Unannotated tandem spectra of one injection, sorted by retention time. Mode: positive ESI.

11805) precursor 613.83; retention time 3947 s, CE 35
strong (>30%): 245.290 266.062 398.008 576.914 595.330
medium (5-30%): 199.042 327.365 368.350 395.197 402.105 405.347 506.911 555.446 574.744 596.232

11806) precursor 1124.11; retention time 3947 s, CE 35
strong (>30%): 1048.247
medium (5-30%): 521.729 723.191 791.190 891.865 1077.703 1100.151

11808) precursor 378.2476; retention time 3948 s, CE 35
strong (>30%): 288.820 360.335 361.193
medium (5-30%): 126.938 132.939 147.167 151.118 155.053 170.935 223.034 241.288 279.212 287.926 295.187 329.314 342.718 343.336 347.322

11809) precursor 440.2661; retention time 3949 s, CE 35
strong (>30%): 321.321 422.151
medium (5-30%): 144.913 149.100 229.135 313.375 315.679 325.172 341.681 347.065 353.328 377.094 384.072 386.943 390.280 394.824 405.131 423.013

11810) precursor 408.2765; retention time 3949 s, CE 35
strong (>30%): 341.366 390.282 391.249
medium (5-30%): 181.012 273.083 275.303 305.205 309.026 315.207 324.220 359.329 363.309 367.178 372.227 373.242 378.936 388.205 389.232

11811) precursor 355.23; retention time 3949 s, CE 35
strong (>30%): 313.795 337.382
medium (5-30%): 243.175 309.101 319.301 336.720

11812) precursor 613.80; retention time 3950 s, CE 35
strong (>30%): 433.183 437.408 571.330 595.593 596.567
medium (5-30%): 287.282 295.121 451.138 481.285 482.987 492.005 494.384 553.585 554.595 567.390
weak (<5%): 413.125

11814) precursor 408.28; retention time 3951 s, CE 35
strong (>30%): 142.930 199.063 309.313 337.411 345.306 368.717 372.692
medium (5-30%): 264.233 319.028 356.990

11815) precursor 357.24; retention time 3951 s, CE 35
strong (>30%): 339.308
medium (5-30%): 321.298 338.701

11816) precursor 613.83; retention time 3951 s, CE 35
strong (>30%): 406.278 595.433
medium (5-30%): 214.084 259.185 287.144 305.190 337.254 388.999 417.411 455.176 527.081 569.787 579.269 596.583
weak (<5%): 414.319

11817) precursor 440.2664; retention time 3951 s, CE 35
strong (>30%): 386.696 394.204 422.257 423.230
medium (5-30%): 144.985 172.898 256.260 289.307 314.235 315.238 328.404 353.349 362.384 390.762 404.089 405.174 415.652 431.781

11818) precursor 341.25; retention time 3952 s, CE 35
strong (>30%): 323.251
medium (5-30%): 121.017 142.999 259.325 305.202
weak (<5%): 253.097

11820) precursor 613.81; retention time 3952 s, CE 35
strong (>30%): 350.903 358.704 373.888 449.357 469.446 496.055 497.293 550.055 553.541 577.337 596.409 597.465
medium (5-30%): 205.064 234.857 253.271 409.425 423.386 554.283

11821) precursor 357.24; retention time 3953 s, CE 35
strong (>30%): 339.255
medium (5-30%): 321.230

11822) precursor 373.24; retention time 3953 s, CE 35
strong (>30%): 355.257
medium (5-30%): 171.009 200.078 253.280 262.744 273.199 279.336 281.292 300.275 306.082 308.942 310.063 313.164 315.224 331.942 337.322 354.248 363.749

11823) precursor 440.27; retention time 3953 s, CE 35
strong (>30%): 164.994 278.791 353.114 422.309 423.320
medium (5-30%): 132.997 174.968 193.150 198.995 221.147 231.184 261.127 310.333 322.075 350.330 382.727 387.152 431.099

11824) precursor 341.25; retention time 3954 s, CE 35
strong (>30%): 323.380
medium (5-30%): 115.851 167.159 197.031 255.212
weak (<5%): 305.288

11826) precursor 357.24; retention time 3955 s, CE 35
strong (>30%): 339.251
medium (5-30%): 321.179

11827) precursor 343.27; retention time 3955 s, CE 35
strong (>30%): 325.242

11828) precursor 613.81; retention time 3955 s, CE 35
strong (>30%): 232.991 367.422 431.341 576.866 577.649 595.402 601.056
medium (5-30%): 343.058 478.063 496.949 511.323 525.103 544.056 546.130 548.373 575.471

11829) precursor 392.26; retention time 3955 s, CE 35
strong (>30%): 149.021 167.999 279.020 325.289 374.654
medium (5-30%): 119.149 123.044 145.137 159.057 231.237 270.058 279.985 283.018 284.864 302.063 305.303 342.895 357.302

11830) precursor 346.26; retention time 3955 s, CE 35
strong (>30%): 275.240 315.130 328.315 329.060
medium (5-30%): 149.116 170.946 183.147 209.199 222.862 224.151 227.198 243.261 257.193 258.277 269.234 297.198 310.317 311.290

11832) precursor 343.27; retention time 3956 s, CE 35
strong (>30%): 307.279 325.354
medium (5-30%): 239.303 241.064 334.728

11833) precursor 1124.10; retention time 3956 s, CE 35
strong (>30%): 1091.646 1093.142
medium (5-30%): 991.569 1039.396

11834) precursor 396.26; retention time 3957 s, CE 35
strong (>30%): 378.116 379.320
medium (5-30%): 208.995 298.088 349.991 385.176
weak (<5%): 351.819

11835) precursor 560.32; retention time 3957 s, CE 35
strong (>30%): 360.089 436.309 514.056 515.113 525.311 541.538 542.173 543.236
medium (5-30%): 240.956 354.204 479.498 513.110 532.363

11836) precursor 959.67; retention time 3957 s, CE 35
strong (>30%): 432.081 830.091
medium (5-30%): 565.469 910.941

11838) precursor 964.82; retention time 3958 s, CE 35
strong (>30%): 850.208

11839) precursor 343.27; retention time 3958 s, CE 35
strong (>30%): 325.222
medium (5-30%): 307.264

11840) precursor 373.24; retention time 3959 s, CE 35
strong (>30%): 355.287
medium (5-30%): 172.984 208.113 279.324 281.332 283.147 287.302 306.948 313.345 328.860 337.718 356.241
weak (<5%): 152.957 227.009 255.070 331.369

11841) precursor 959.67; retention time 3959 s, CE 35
strong (>30%): 675.205

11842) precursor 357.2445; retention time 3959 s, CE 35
strong (>30%): 341.285
medium (5-30%): 283.099 323.228 342.188
weak (<5%): 331.189

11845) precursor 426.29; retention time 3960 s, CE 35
strong (>30%): 195.017 316.098 323.076 336.338 408.130
medium (5-30%): 386.978

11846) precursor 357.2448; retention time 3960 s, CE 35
strong (>30%): 341.255
medium (5-30%): 323.297
weak (<5%): 154.025

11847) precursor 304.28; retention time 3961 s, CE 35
strong (>30%): 256.315
medium (5-30%): 121.983 169.154 254.888 287.292

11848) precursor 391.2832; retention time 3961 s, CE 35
strong (>30%): 149.019 175.124 268.945 280.006 374.163
medium (5-30%): 166.971 261.774 324.905

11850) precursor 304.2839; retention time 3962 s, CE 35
strong (>30%): 256.306 286.343
medium (5-30%): 122.106 262.834 280.974 287.155
weak (<5%): 187.068

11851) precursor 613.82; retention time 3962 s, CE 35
strong (>30%): 272.933 348.811 453.404 595.152
medium (5-30%): 577.290 597.858

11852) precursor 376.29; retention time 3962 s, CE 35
strong (>30%): 237.214 327.074
medium (5-30%): 195.080 198.890 209.082 239.013 269.317 273.264 281.100 309.913 326.243 331.254 341.143 359.172
weak (<5%): 207.049 285.088 313.101

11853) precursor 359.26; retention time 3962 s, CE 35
strong (>30%): 341.296
medium (5-30%): 251.109 313.196 323.127
weak (<5%): 255.100 310.310

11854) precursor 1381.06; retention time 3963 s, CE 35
strong (>30%): 482.631 1118.177 1366.128

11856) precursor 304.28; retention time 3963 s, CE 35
strong (>30%): 256.279
medium (5-30%): 122.047 286.278 287.230

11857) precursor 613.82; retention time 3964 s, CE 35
strong (>30%): 286.617 597.449

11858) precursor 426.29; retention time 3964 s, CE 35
strong (>30%): 143.119 326.212 327.254 340.225 356.710 385.259 408.179 409.087
medium (5-30%): 177.198 225.254 312.661 352.243 353.129 382.089 391.115 395.018

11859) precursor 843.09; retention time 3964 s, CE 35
strong (>30%): 711.380

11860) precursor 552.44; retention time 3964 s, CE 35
strong (>30%): 535.045
medium (5-30%): 425.361 436.522 448.838 477.496 488.860 493.156 494.830 499.470 502.780 503.445 507.786 516.186 517.019 539.716
weak (<5%): 423.663

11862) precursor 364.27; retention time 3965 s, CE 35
strong (>30%): 203.143 326.097 328.315 347.131

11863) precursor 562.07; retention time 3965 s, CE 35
strong (>30%): 239.061 363.726 421.217 437.294 438.130 473.525 503.811 520.699 526.137 543.163 544.292 546.423
medium (5-30%): 305.065 372.097 381.402 491.747 506.294 524.234

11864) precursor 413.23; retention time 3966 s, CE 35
strong (>30%): 183.014 253.274 255.197 339.360 390.454

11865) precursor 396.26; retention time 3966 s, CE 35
strong (>30%): 347.359 378.206 379.200
medium (5-30%): 120.982 245.062 273.939

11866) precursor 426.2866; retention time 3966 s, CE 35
strong (>30%): 205.169 242.077 327.894 336.039 339.033 366.112 408.442 409.275
medium (5-30%): 221.780 262.984 270.156 292.949 299.252 304.999 321.311 380.277 391.294 398.832

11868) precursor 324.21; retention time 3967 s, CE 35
strong (>30%): 268.127

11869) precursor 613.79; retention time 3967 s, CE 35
strong (>30%): 183.207 493.461 555.404 567.639 569.174 578.382 586.122 587.177 604.653
medium (5-30%): 205.260 251.248 458.337 494.334 523.235 570.368

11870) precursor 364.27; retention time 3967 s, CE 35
strong (>30%): 202.979 305.219 346.105 347.077
medium (5-30%): 184.186 213.928 225.273 273.091 273.970 274.961 283.013 287.106 296.347 300.014 300.916 311.248 315.188 328.700

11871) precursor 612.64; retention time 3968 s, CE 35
strong (>30%): 571.256 586.656 593.978 595.350
medium (5-30%): 286.184 307.192 379.022 381.364 423.395 443.476 483.229 496.570 535.275 536.157 556.421 576.257 596.393 597.773

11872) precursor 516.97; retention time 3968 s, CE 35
strong (>30%): 254.309 364.839 382.981 427.516 441.261 443.277 487.105 493.719 499.229
medium (5-30%): 208.872 227.195 295.225 321.857 389.119 454.448 480.936 484.991 502.121

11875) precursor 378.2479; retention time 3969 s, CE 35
strong (>30%): 183.130 342.828 360.222 361.013
medium (5-30%): 121.012 123.042 124.962 140.881 168.990 187.228 192.979 224.118 240.932 278.000 318.013 332.185 341.722 347.031

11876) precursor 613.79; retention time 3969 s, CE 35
strong (>30%): 325.203 326.286 355.314 383.195 425.491 499.174 508.331 521.255 566.875 573.903 577.272 578.147 595.326 596.146
medium (5-30%): 301.331 468.933 522.899 568.315

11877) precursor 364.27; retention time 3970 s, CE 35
strong (>30%): 170.140 195.094 252.259 317.250 341.960 345.999 346.992 354.788
medium (5-30%): 188.014 305.040

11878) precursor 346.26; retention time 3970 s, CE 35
strong (>30%): 315.071 328.341
medium (5-30%): 181.098 195.244 221.179 235.168 266.862 275.273 283.109 286.292 293.210 297.185 311.309 326.299 327.672 329.127
weak (<5%): 196.879 206.108

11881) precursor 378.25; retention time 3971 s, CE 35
strong (>30%): 329.173 341.846 342.953 350.143 360.093
medium (5-30%): 136.817 151.185 163.111 213.023 222.152 225.181 265.013 288.880 291.309 297.193 346.285 347.313 360.972

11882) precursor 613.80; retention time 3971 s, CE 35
strong (>30%): 235.039 321.269 433.495 568.021 568.640
medium (5-30%): 596.400

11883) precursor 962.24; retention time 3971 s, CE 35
strong (>30%): 669.362 944.274

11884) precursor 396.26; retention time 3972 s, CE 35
strong (>30%): 367.152 378.042
medium (5-30%): 183.093 243.270 245.220 310.226 333.662 337.258 347.683 353.958 379.243

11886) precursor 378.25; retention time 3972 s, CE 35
strong (>30%): 342.909 360.061 360.973
medium (5-30%): 120.961 134.968 148.859 151.098 161.072 205.018 207.034 236.947 249.117 287.856 311.311 325.170 328.814 332.876 338.323

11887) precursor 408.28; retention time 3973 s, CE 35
strong (>30%): 135.008 199.044 359.017 390.369
medium (5-30%): 125.063 147.045 180.793 215.067 235.011 247.309 265.214 285.331 289.884 337.148 341.406 376.175

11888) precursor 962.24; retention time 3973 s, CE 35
strong (>30%): 510.633 912.223

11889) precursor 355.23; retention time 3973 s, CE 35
strong (>30%): 313.769 337.336
medium (5-30%): 108.976 243.160 315.376
weak (<5%): 187.052 189.109 273.695

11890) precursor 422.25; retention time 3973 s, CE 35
strong (>30%): 163.113 351.184 355.394 391.168 404.302 405.270
medium (5-30%): 140.947 197.107 224.850 265.278 271.151 281.126 283.117 297.147 304.234 311.094 318.932 372.909

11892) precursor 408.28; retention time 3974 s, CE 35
strong (>30%): 175.124 241.110 337.400 341.319 359.259 390.417 391.310 398.695
medium (5-30%): 147.075 191.083 193.883 195.156 256.303 271.095 295.165 345.201 351.398 355.106

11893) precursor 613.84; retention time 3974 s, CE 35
strong (>30%): 300.095 415.469 443.283 501.569 512.772 524.265 581.267 595.081 596.331
medium (5-30%): 221.110 309.019 365.391 391.225 412.178 487.347 516.446 542.126 568.231

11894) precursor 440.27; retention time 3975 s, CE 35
strong (>30%): 353.415 355.281 386.932 405.106
medium (5-30%): 158.885 352.229 362.959 382.770 394.123 422.482 432.397

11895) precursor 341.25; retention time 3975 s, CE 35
strong (>30%): 323.252
medium (5-30%): 299.356

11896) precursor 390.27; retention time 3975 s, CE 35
strong (>30%): 355.137
medium (5-30%): 175.870 183.066 197.131 241.085 291.177 359.191 371.969 373.087
weak (<5%): 191.030 277.287 327.348

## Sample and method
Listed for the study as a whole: food metagenome, blank sample
Mass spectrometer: LTQ-FT (Thermo Fisher Scientific)
This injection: organism: food metagenome; food: Lactic acid bacteria beverages
Dataset: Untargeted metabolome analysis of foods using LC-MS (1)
